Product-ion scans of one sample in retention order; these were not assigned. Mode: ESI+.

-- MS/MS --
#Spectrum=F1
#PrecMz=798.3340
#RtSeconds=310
166.0851(97)
180.1014(216)
283.1074(185)
301.1179(1000)
302.1207(166)
369.1416(121)
370.1476(81)
371.1578(72)
385.1399(107)
460.1493(251)
461.1510(98)
464.1854(122)
474.1712(76)
478.1939(113)
492.1763(166)
493.1751(111)
625.2278(145)
748.2872(68)
766.3054(618)
767.3116(235)
768.3138(102)
798.3336(192)

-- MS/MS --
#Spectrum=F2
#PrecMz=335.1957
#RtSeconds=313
108.0817(58)
121.0644(56)
122.0928(49)
132.0834(62)
136.0756(166)
138.0891(53)
150.0914(124)
151.0991(106)
157.0998(46)
163.1337(45)
168.1046(78)
192.0970(70)
195.0897(47)
210.1121(1000)
211.1156(163)
212.1221(54)
216.0349(46)
216.1237(50)
238.1408(60)
274.2090(46)
275.1739(72)
287.1959(48)

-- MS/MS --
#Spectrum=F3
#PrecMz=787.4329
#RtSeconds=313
126.0886(114)
133.0848(158)
155.0734(168)
156.0767(105)
171.1147(141)
173.0818(127)
180.1008(424)
217.0909(111)
223.0709(113)
232.0590(102)
265.1481(107)
311.1395(111)
345.1460(204)
377.1579(101)
428.1495(107)
430.3266(131)
524.1686(95)
540.1455(96)
784.4186(102)
784.9182(126)
785.4028(99)
787.4312(1000)

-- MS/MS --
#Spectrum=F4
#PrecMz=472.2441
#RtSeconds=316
124.0749(41)
168.0650(73)
180.1017(1000)
181.1046(95)
303.1702(171)
304.1714(33)
347.1588(169)
348.1624(35)
469.1614(35)

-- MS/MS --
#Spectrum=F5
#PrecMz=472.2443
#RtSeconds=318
124.0748(73)
168.0652(71)
168.1003(36)
180.1018(1000)
181.1039(122)
303.1701(189)
304.1753(48)
347.1600(215)
348.1631(46)
469.1606(34)

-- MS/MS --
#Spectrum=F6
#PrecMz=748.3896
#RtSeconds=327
180.1013(1000)
181.1048(117)
305.1855(123)
306.1875(47)
444.2122(78)
445.2133(36)

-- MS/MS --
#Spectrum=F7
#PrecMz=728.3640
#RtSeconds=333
120.0815(112)
173.0793(198)
180.1004(432)
245.1254(114)
303.1706(177)
305.1821(118)
325.1493(145)
326.1559(122)
367.1327(111)
424.0706(113)
429.3392(112)
430.3285(379)
431.3264(116)
478.1959(514)
479.2035(1000)
480.2056(422)
603.2852(316)
604.2841(384)
605.2885(341)
606.2952(112)
726.3927(114)
728.3644(927)

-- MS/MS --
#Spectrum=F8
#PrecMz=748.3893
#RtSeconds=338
180.1017(1000)
181.1036(136)
305.1860(93)
306.1899(32)
344.1709(46)
444.2112(80)
468.2492(130)
469.2505(69)
470.2581(32)
593.3325(202)
594.3358(77)
595.3341(30)

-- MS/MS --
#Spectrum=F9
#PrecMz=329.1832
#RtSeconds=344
105.0701(288)
107.0842(178)
108.0459(137)
117.0706(144)
123.0406(170)
133.0607(137)
141.0652(177)
148.0721(211)
151.0721(153)
160.0384(249)
177.0997(139)
196.0544(266)
201.1066(144)
207.0956(135)
212.1403(223)
237.0346(139)
252.1364(158)
259.9047(132)
297.0900(134)
297.1859(142)
327.1465(139)
329.1813(1000)

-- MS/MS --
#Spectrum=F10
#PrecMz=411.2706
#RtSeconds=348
109.1007(132)
161.0948(118)
180.1020(284)
217.0790(129)
240.1151(122)
243.0827(193)
267.1107(153)
268.1148(143)
269.1344(160)
273.0464(127)
278.0757(155)
306.0739(172)
310.0717(118)
334.0698(1000)
335.0744(129)
348.0822(133)
352.0806(301)
353.0725(116)
377.1536(249)
394.0910(277)
395.1569(157)
411.2707(604)

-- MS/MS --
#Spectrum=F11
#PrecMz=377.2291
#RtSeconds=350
124.0736(143)
126.0933(164)
133.1013(164)
135.0353(157)
139.0352(156)
155.0594(157)
180.1000(650)
206.0282(222)
260.2009(144)
261.1829(176)
274.1369(161)
278.2119(178)
285.1187(170)
300.1940(149)
318.2011(272)
319.1161(178)
336.2199(469)
337.2207(144)
360.1598(173)
360.2117(239)
361.2245(289)
377.2291(1000)

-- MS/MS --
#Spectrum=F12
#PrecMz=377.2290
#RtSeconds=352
121.0984(86)
126.0912(88)
136.0407(81)
138.0920(82)
143.0802(92)
148.0409(85)
159.1187(139)
161.1304(99)
180.0619(85)
180.0986(343)
206.0267(106)
222.1369(90)
261.1851(139)
262.1795(135)
270.1846(107)
282.1852(97)
320.1368(119)
336.2174(222)
358.1645(88)
359.2260(163)
360.2138(360)
377.2302(1000)

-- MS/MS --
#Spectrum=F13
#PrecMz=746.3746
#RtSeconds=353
150.0915(190)
155.0698(40)
180.1013(505)
181.1036(41)
233.1676(44)
275.1748(396)
276.1799(45)
293.1856(70)
301.1550(36)
305.1846(98)
392.1970(40)
410.2100(143)
412.1872(45)
444.2144(111)
454.1967(359)
455.1995(127)
468.2470(70)
593.3326(122)
728.3655(86)
729.3658(73)
744.3626(52)
746.3745(1000)

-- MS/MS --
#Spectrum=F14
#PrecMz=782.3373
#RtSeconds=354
155.0696(147)
281.1248(82)
283.1073(196)
301.1171(1000)
302.1195(210)
303.1685(77)
304.1671(88)
335.1982(79)
337.1159(104)
339.1316(216)
369.1467(136)
460.1497(425)
461.1542(205)
462.2017(227)
492.1791(279)
493.1819(123)
585.3291(88)
625.2365(153)
750.3132(777)
751.3168(412)
752.3156(89)
782.3373(272)

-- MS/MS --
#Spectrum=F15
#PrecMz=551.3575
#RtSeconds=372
136.0350(96)
153.0823(78)
166.0841(106)
168.1021(125)
180.1001(220)
275.1805(71)
293.1881(81)
299.1751(402)
300.1830(837)
301.1898(1000)
302.1932(85)
371.1292(84)
424.2637(245)
425.2701(194)
426.2749(874)
427.2791(444)
436.2704(73)
461.2701(85)
532.1995(72)
548.3574(99)
549.3484(204)
551.3570(473)

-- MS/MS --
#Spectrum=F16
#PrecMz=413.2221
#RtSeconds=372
91.0528(119)
132.0085(111)
147.0799(120)
159.1152(110)
160.0968(167)
187.1198(113)
199.1224(163)
200.1360(116)
208.0346(117)
231.1423(129)
252.1209(130)
256.1015(109)
273.1319(112)
306.1704(323)
307.1711(210)
319.0774(125)
334.0656(122)
345.1762(121)
393.0721(139)
410.3074(135)
411.3073(148)
413.2206(1000)

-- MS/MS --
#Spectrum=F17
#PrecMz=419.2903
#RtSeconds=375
106.0277(74)
113.0613(43)
121.1010(36)
123.0547(1000)
124.0383(193)
124.0589(65)
131.0857(44)
145.1044(36)
194.0824(33)
253.1402(77)
279.2284(37)
295.1480(73)
385.0442(38)
419.2909(374)

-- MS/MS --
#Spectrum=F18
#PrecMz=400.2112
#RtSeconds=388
119.0842(62)
121.0659(40)
145.0962(49)
147.1145(40)
149.1351(55)
157.1027(42)
159.1208(50)
161.0988(56)
167.1080(38)
173.1365(42)
180.1016(58)
216.1018(42)
218.1167(1000)
219.1179(174)
229.1187(38)
236.1278(906)
237.1302(134)
238.1324(57)
379.1601(38)
384.2097(37)
398.2648(45)
398.3429(84)

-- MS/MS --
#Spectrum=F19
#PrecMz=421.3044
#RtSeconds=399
95.0868(49)
119.0846(51)
122.0669(48)
123.0549(1000)
124.0375(140)
124.0593(100)
145.0999(43)
147.1136(44)
155.0988(50)
166.0801(50)
168.1000(43)
194.1128(47)
207.0870(56)
295.1433(110)
296.1456(46)
348.1671(45)
384.0575(42)
385.0637(89)
403.0744(58)
403.2050(48)
419.2727(80)
421.3037(319)

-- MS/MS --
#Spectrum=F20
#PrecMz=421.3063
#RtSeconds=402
91.0548(33)
106.0283(57)
123.0549(1000)
124.0584(78)
141.1286(40)
199.1212(65)
200.1294(44)
213.1417(49)
255.1833(33)
295.1397(48)
296.1515(30)
327.2057(35)
385.0508(36)
419.2681(531)
421.3048(235)

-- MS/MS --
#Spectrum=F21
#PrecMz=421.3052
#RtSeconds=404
91.0555(70)
105.0665(40)
109.0993(36)
123.0552(1000)
124.0361(85)
133.0995(36)
141.1255(52)
145.0970(39)
171.1170(45)
190.1177(41)
199.1262(51)
200.1257(44)
218.1149(64)
236.1294(40)
250.1512(46)
295.1427(52)
309.1394(35)
327.2027(54)
384.0670(38)
385.0482(40)
419.2673(502)
421.3056(403)

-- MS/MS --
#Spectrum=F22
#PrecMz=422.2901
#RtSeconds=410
95.0838(104)
108.0439(65)
123.0531(135)
124.0393(1000)
125.0436(76)
126.0905(114)
133.0997(84)
135.0330(76)
147.1182(67)
192.0634(87)
248.1675(66)
252.1192(74)
255.1538(87)
258.0360(139)
258.1113(119)
265.1870(92)
276.1205(69)
286.0274(262)
287.0247(82)
294.1354(94)
295.1454(120)
422.2893(277)

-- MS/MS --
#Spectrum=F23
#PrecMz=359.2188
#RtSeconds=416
61.9205(86)
95.0846(86)
105.0871(79)
131.0893(96)
140.9379(110)
145.0732(89)
147.0823(239)
149.0609(78)
149.1046(90)
161.0636(130)
162.0576(85)
205.0896(80)
206.1243(84)
213.0920(94)
222.1133(107)
226.0738(81)
226.1485(111)
243.0872(98)
244.1165(83)
294.2191(90)
298.1499(83)
359.2186(1000)

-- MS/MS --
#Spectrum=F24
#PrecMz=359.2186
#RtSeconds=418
91.1002(116)
130.0626(162)
135.0769(124)
149.0074(116)
153.0970(147)
159.1169(116)
162.8038(131)
169.0899(118)
180.0989(218)
183.1185(125)
188.1987(118)
194.0990(135)
232.0594(160)
243.0368(127)
256.1435(122)
259.1266(127)
275.0526(180)
283.1185(135)
300.2022(122)
321.1332(124)
342.2103(129)
359.2181(1000)

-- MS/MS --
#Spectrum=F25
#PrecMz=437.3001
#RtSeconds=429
107.0853(204)
131.0839(349)
133.0995(258)
144.0774(361)
160.0376(222)
187.1494(200)
201.1653(256)
204.1748(903)
207.0913(222)
215.1771(224)
231.1169(254)
267.2066(726)
276.1951(1000)
277.1961(312)
300.1960(958)
301.1960(204)
318.2043(585)
321.2188(240)
339.2284(571)
419.2992(381)
420.2325(196)
437.3020(482)

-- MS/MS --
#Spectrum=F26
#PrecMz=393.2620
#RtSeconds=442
105.0717(142)
107.0822(145)
119.0868(155)
131.0845(183)
133.1012(228)
135.1181(183)
145.1026(253)
147.1179(195)
155.0693(445)
159.1143(162)
215.1774(367)
225.1632(152)
247.1697(142)
253.1396(223)
255.2118(305)
301.2124(160)
309.2635(248)
327.1564(177)
327.2707(315)
333.2407(258)
391.2447(187)
393.2586(1000)

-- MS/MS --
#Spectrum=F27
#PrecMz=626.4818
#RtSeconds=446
155.0685(111)
238.2504(85)
244.0948(71)
256.2650(128)
257.2633(69)
315.1593(73)
330.1330(86)
344.3214(122)
351.6701(71)
388.3413(228)
432.3640(270)
476.3955(194)
477.4224(73)
521.1984(85)
541.0589(88)
564.4376(76)
608.4717(86)
611.3318(82)
623.0275(177)
624.0428(115)
624.3533(115)
626.4821(1000)

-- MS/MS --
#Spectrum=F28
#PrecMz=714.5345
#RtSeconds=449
121.1027(73)
155.0696(99)
168.1041(71)
180.1018(139)
207.1231(84)
238.2514(72)
240.2649(103)
269.0825(73)
294.1145(72)
388.3381(272)
389.3481(115)
432.3659(150)
446.2518(76)
476.3950(162)
478.4035(75)
520.4177(258)
521.4322(110)
564.4479(237)
631.3377(80)
645.1639(89)
711.4291(96)
714.5338(1000)

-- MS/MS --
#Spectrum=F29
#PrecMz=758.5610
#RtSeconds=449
125.0588(48)
137.0618(58)
155.0704(134)
180.1022(125)
256.2665(48)
285.1224(48)
300.2854(61)
388.3401(109)
424.1554(57)
432.3667(79)
433.3631(107)
461.2659(49)
470.2648(54)
476.3946(140)
520.4157(208)
521.4175(86)
564.4490(86)
565.4584(77)
608.4705(71)
623.1675(60)
661.5327(79)
758.5607(1000)

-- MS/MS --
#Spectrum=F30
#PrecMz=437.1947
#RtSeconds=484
107.0830(99)
109.1039(54)
133.0974(52)
147.1140(70)
149.0890(105)
155.0744(79)
159.1199(100)
161.1310(54)
165.0952(49)
173.1346(62)
186.7949(53)
215.1807(55)
225.1617(48)
241.1893(49)
247.1410(53)
255.2141(58)
265.1450(55)
303.1194(57)
323.1906(70)
379.2794(46)
381.3151(48)
437.1931(1000)

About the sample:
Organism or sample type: Homo sapiens
Mass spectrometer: maXis
Study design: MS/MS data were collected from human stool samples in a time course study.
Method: maXis instrument, MS/MS
Material: stool
Data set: Human Stool Study from Human Stool
Keywords: Human, Time Course, Stool
